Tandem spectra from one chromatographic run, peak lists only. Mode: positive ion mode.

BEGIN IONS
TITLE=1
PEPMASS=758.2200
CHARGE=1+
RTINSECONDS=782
503.1079 6
429.0889 11
415.0370 15
359.0288 40
355.0702 14
344.9768 16
342.9976 4
341.0182 4
324.9864 3
299.0615 100
285.0095 11
283.0303 5
281.0507 11
239.0951 25
227.0224 3
225.0432 20
221.0845 8
167.0555 34
149.0450 18
91.0574 26
END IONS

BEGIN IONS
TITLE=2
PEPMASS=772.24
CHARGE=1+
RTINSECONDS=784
432.9199 3
431.9189 2
430.9137 6
363.9295 9
362.9272 15
306.8963 3
296.8651 6
294.9379 4
228.9558 7
227.9556 24
226.9518 100
216.9235 6
210.1862 3
160.9690 2
159.9680 8
158.9643 53
90.9768 45
80.9480 4
END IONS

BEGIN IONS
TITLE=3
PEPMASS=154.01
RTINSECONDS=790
148.9773 12
143.9973 3
142.9734 7
141.9589 20
137.9678 10
135.9702 9
131.9745 8
130.9888 10
130.9775 33
130.9668 8
129.9793 3
125.9861 4
120.9811 7
120.9657 3
119.9572 17
117.9595 11
113.9639 31
113.0168 18
112.9668 87
112.0184 8
111.9683 8
110.0168 4
102.9703 22
102.0107 3
101.0114 67
99.9871 11
99.0062 32
98.0072 10
92.0059 4
90.9478 12
90.0008 86
89.9511 15
89.0021 32
84.9599 100
81.0144 4
80.9955 3
END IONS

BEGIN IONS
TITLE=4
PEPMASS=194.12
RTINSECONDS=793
194.1177 100
170.9720 8
149.0590 1
147.9671 3
141.9704 9
135.0441 57
129.9790 10
123.9698 3
116.9486 3
111.9684 23
107.0490 5
84.9596 2
82.9332 2
END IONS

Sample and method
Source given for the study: environmental samples
Acquired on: Q Exactive
Preparation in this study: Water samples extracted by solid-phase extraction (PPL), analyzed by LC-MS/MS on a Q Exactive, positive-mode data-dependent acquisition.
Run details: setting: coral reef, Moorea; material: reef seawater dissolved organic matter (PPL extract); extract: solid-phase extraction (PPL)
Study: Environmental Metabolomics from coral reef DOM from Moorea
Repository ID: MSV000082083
